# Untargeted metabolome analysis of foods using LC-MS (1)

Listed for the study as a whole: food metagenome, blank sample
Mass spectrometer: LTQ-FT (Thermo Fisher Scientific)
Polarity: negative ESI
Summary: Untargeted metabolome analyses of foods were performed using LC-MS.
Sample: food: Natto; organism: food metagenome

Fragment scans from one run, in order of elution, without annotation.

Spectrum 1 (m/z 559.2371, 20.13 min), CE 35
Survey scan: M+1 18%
strong (>30%): 540.3334 541.3283
medium (5-30%): 217.1659 299.2925 343.2988 412.2749 514.3908 515.3367 523.4312 524.4111 528.3651
weak (<5%): 430.2682 496.2917 497.3007

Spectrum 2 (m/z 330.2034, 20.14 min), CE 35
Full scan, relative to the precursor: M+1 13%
strong (>30%): 286.2245
medium (5-30%): 229.2427
weak (<5%): 215.1555 312.2224

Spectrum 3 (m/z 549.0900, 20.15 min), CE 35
strong (>30%): 437.1379
medium (5-30%): 211.1021 305.0905 323.0723 503.0897 530.3045
weak (<5%): 192.9872 531.3679

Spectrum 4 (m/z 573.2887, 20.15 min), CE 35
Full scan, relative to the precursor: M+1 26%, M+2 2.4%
strong (>30%): 555.2886
weak (<5%): 511.4492 529.4050 556.3449

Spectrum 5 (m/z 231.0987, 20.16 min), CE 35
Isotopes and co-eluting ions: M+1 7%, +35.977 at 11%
strong (>30%): 187.0142
medium (5-30%): 129.9744

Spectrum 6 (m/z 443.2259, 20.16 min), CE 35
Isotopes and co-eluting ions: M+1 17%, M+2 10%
strong (>30%): 328.2498 412.3165
medium (5-30%): 310.2034 355.2257 398.3117 413.3828 424.2753 425.2571
weak (<5%): 201.1340 314.3387 380.3920 399.3736 400.3134

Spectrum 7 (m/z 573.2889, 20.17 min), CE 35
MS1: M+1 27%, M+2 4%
strong (>30%): 555.3026
weak (<5%): 511.4949 528.5557 556.3605

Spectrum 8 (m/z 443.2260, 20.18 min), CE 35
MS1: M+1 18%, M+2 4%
strong (>30%): 328.3127 412.3054
medium (5-30%): 310.2849 413.3548 425.2557
weak (<5%): 314.2641 355.2377 398.2874 399.2874 424.3783

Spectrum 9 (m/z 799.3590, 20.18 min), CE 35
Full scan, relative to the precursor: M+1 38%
strong (>30%): 586.3183 781.3445
medium (5-30%): 440.3494 453.2466 556.4644 568.3625 653.4496 751.5451 769.5079 782.4223
weak (<5%): 471.3767 538.2994 652.4134 763.2889

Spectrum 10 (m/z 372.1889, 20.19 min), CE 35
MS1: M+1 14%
strong (>30%): 241.0871 297.2403 355.2976
medium (5-30%): 126.9299 145.0358 167.0201 169.1014 187.1514 226.0401 327.3441 328.2652 338.2067 342.2564 354.3084

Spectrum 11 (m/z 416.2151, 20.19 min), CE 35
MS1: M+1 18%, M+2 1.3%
strong (>30%): 372.2459 373.2583
medium (5-30%): 297.2210 315.2563
weak (<5%): 298.3159 316.2128

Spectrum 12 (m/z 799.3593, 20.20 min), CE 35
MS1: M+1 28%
strong (>30%): 586.4124 781.3285
medium (5-30%): 440.3406 568.3770 653.3823 751.5411 769.3177 782.4057
weak (<5%): 439.4370 453.1993 471.3387 538.4401 556.3645 652.3084

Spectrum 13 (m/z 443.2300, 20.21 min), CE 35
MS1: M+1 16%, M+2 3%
strong (>30%): 328.2357
medium (5-30%): 310.2251 412.2874 413.3425 425.2705
weak (<5%): 314.2305 355.2379 398.3145 399.2864 424.5180

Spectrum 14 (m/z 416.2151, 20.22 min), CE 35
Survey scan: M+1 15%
strong (>30%): 372.2719
medium (5-30%): 297.2688 315.2723 373.2784
weak (<5%): 316.3798

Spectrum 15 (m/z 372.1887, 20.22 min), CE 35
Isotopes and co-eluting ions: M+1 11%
strong (>30%): 169.1061 241.0641 297.2358 355.2192
medium (5-30%): 127.0467 145.1259 279.1602 328.2611 338.1065 341.3141 354.2674
weak (<5%): 167.0746 256.2129 342.2876

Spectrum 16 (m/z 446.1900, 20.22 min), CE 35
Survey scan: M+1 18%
strong (>30%): 428.2752
medium (5-30%): 316.2858 330.3372 398.2444 401.2559 410.2614 427.3890
weak (<5%): 272.2350 317.2900 328.2548 402.2728 415.2775 416.3167

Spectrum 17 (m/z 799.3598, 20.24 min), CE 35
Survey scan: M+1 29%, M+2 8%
strong (>30%): 586.3425 781.3942
medium (5-30%): 440.2784 471.3031 568.3282 653.3760 751.3576 769.5091 780.7026
weak (<5%): 439.2134 453.3571 538.3982 652.5307 782.3661

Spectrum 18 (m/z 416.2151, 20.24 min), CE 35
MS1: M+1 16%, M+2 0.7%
strong (>30%): 372.2784
medium (5-30%): 297.2458 315.2716 373.2627
weak (<5%): 298.3335 316.2653

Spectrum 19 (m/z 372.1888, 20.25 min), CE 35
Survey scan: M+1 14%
strong (>30%): 169.0388 241.0671 297.2093
medium (5-30%): 127.0214 166.9008 187.1989 328.3123 338.2888 341.2512 354.2328 355.2481
weak (<5%): 145.0435 256.2615 342.3091

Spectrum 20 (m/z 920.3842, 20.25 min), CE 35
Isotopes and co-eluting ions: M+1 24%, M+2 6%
strong (>30%): 901.6394 902.5145
medium (5-30%): 416.3361 605.0020 687.2697 815.3292 830.2893 840.5317 846.5961 858.0176 860.7907 875.3423 876.3657 884.5740

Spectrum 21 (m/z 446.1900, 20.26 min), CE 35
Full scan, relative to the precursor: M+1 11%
strong (>30%): 428.2785
medium (5-30%): 316.1931 330.3008 398.3331 401.2738 410.3512 427.4507
weak (<5%): 317.2027 329.3099 402.4262 415.4022 416.2527

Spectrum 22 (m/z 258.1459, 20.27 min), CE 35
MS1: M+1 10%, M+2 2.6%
strong (>30%): 130.0831 241.1322
medium (5-30%): 196.1957 197.0932 214.1233 240.1507
weak (<5%): 127.0137 185.1383

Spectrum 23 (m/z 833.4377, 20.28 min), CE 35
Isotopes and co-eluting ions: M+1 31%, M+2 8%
strong (>30%): 815.4876
medium (5-30%): 418.7526 558.1332 612.6579 686.2548 704.6031 735.6387 787.6288 788.3713 789.3464 797.3476 801.2829 814.8397 816.5047

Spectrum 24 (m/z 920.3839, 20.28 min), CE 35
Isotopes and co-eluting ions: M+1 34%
strong (>30%): 901.3995 902.4865
medium (5-30%): 434.2300 464.4501 639.4993 671.4775 675.2850 758.2627 773.5422 804.2739 872.7552 875.4959 876.1801 903.5163

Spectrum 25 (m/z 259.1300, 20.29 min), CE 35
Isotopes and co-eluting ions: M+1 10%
strong (>30%): 241.1034
medium (5-30%): 127.9132 130.0591 197.1955 215.1487
weak (<5%): 130.9807 242.2021

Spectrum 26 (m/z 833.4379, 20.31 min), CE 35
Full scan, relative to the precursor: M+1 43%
strong (>30%): 815.4223
medium (5-30%): 617.3942 642.5120 653.3542 686.5862 771.5464 780.4644 785.6179 788.0009 789.2571 814.7318
weak (<5%): 575.4743 704.2394 718.3721

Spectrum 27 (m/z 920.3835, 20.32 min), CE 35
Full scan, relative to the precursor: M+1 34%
strong (>30%): 416.2374 901.3658 902.3825
medium (5-30%): 315.3745 372.2883 442.2592 503.3497 550.1548 589.0640 718.1242 773.2722 774.4542 799.7747 815.5224

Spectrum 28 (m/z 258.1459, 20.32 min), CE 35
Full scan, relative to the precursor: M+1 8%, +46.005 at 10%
strong (>30%): 130.0178 241.1873
medium (5-30%): 196.1087 197.1081 214.1640 240.2635
weak (<5%): 126.9887 185.1243

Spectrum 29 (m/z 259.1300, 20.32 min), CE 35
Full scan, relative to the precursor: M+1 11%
strong (>30%): 130.0080 241.0967
medium (5-30%): 128.0493 197.1260 215.2027
weak (<5%): 131.0055 196.2462 214.1846 242.2034

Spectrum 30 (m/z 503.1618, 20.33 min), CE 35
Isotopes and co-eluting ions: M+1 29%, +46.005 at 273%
strong (>30%): 484.2535 485.3001
medium (5-30%): 340.9762 355.2116 373.3482 383.2498 388.2430 440.4169 458.2545 459.3433 467.3175 472.4736 473.3246 486.3904
